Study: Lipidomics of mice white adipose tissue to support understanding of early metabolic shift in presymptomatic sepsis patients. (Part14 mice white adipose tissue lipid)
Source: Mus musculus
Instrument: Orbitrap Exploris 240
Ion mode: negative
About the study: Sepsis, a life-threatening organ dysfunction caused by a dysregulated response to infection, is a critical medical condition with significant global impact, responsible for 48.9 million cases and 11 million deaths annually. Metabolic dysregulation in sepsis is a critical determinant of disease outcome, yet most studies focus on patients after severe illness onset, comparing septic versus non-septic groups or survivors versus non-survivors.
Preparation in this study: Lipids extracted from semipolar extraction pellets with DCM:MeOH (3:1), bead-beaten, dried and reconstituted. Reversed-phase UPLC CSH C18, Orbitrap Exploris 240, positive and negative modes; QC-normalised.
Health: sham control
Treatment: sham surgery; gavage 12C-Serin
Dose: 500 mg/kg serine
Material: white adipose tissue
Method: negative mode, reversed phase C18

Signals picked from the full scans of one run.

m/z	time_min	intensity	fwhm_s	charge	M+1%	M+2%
341.913	0.54	1.8e5	3	-	-	-
273.827	0.54	1.2e5	3	-	-	-
275.824	0.54	1.1e5	3	-	-	-
492.109	0.54	9.5e4	11	-	-	-
255.822	0.55	5.9e5	3	-	-	-
209.834	0.55	5.8e5	3	-	-	-
257.819	0.55	5.5e5	3	-	-	-
221.889	0.55	2.3e5	3	-	-	-
219.892	0.55	2.0e5	4	-	-	-
259.816	0.55	1.9e5	3	-	-	-
339.916	0.55	1.9e5	4	-	-	-
221.814	0.55	1.7e5	2	-	-	-
208.937	0.55	1.4e5	3	-	-	-
203.799	0.55	1.3e5	3	-	-	-
297.869	0.55	1.1e5	5	-	-	-
203.845	0.55	1.1e5	3	-	-	-
201.071	0.55	1.0e5	3	-	-	-
203.074	0.55	9.8e4	3	-	-	-
230.843	0.56	6.4e5	3	-	-	-
206.855	0.56	5.4e5	2	-	-	-
244.895	0.56	5.1e5	3	-	-	-
265.904	0.56	3.8e5	2	-	-	-
278.828	0.56	3.6e5	3	-	-	-
245.817	0.56	3.4e5	2	-	-	-
208.852	0.56	2.5e5	2	-	-	-
280.825	0.56	2.2e5	3	-	-	-
341.109	0.56	2.2e5	3	-	-	-
242.852	0.56	2.0e5	3	-	-	-
267.901	0.56	1.8e5	2	-	-	-
387.114	0.56	1.7e5	3	-	-	-
239.828	0.56	1.6e5	2	-	-	-
232.840	0.56	1.1e5	3	-	-	-
246.892	0.56	1.1e5	3	-	-	-
299.866	0.56	1.0e5	5	-	-	-
515.115	0.56	8.8e4	2	-	-	-
364.919	0.56	8.3e4	3	-	-	-
252.927	0.57	1.1e5	6	-	-	-
203.850	0.58	1.1e5	3	-	-	-
378.918	0.58	9.9e4	8	-	-	-
219.863	0.58	9.5e4	5	-	-	-
240.960	0.59	8.7e4	6	-	-	-
217.866	0.61	3.7e5	17	-	-	-
204.974	0.61	2.2e5	9	-	-	-
254.976	0.61	8.6e4	5	-	-	-
221.025	0.62	5.1e5	8	1	8	-
229.874	0.62	3.1e5	4	-	-	-
225.897	0.62	3.1e5	5	-	-	-
229.920	0.62	2.7e5	15	-	-	-
239.949	0.62	2.5e5	5	-	-	-
252.997	0.62	1.2e5	8	-	-	-
346.018	0.62	1.1e5	9	-	-	-
254.956	0.62	1.1e5	8	-	-	-
227.894	0.62	9.5e4	6	-	-	-
231.871	0.62	9.4e4	5	-	-	-
239.903	0.62	9.2e4	8	-	-	-
512.166	0.62	8.8e4	5	-	-	-
241.946	0.62	7.8e4	6	-	-	-
301.914	0.63	4.5e5	4	1	13	41
282.989	0.63	4.2e5	4	-	-	-
493.242	0.63	3.7e5	12	-	-	-
228.960	0.63	2.3e5	7	-	-	-
226.007	0.63	8.7e4	4	-	-	-
225.025	0.64	6.1e5	5	-	-	-
291.885	0.64	5.1e5	5	1	15	71
241.039	0.64	3.1e5	4	-	-	-
300.999	0.64	2.0e5	4	-	-	-
337.890	0.64	1.9e5	4	-	-	-
311.943	0.64	1.5e5	4	-	-	-
339.887	0.64	1.4e5	5	-	-	-
347.919	0.64	1.2e5	5	-	-	-
227.004	0.64	1.1e5	3	-	-	-
277.015	0.64	1.0e5	3	-	-	-
461.977	0.64	1.0e5	3	-	-	-
315.911	0.64	9.9e4	5	-	-	-
387.000	0.64	8.3e4	4	-	-	-
343.046	0.64	8.1e4	5	-	-	-
535.996	0.65	4.6e5	4	1	51	40
342.992	0.65	2.7e5	5	-	-	-
327.862	0.65	2.0e5	5	-	-	-
369.897	0.65	1.6e5	4	-	-	-
242.176	0.65	1.6e5	5	-	-	-
265.973	0.65	1.2e5	5	-	-	-
361.916	0.65	1.1e5	4	-	-	-
352.933	0.65	1.1e5	4	-	-	-
201.071	0.65	1.1e5	4	-	-	-
359.945	0.65	9.9e4	5	-	-	-
479.030	0.65	9.6e4	3	-	-	-
388.909	0.65	9.4e4	3	-	-	-
355.009	0.65	9.3e4	4	-	-	-
333.921	0.65	8.3e4	4	-	-	-
291.902	0.66	2.7e5	6	-	-	-
459.998	0.66	2.0e5	5	1	39	-
357.966	0.66	1.3e5	4	-	-	-
349.916	0.66	1.3e5	6	-	-	-
319.080	0.66	1.2e5	5	-	-	-
373.935	0.66	1.2e5	5	-	-	-
327.932	0.66	9.2e4	5	-	-	-
327.976	0.66	9.1e4	5	-	-	-
325.017	0.66	8.2e4	5	-	-	-
301.931	0.67	4.4e5	6	1	13	-
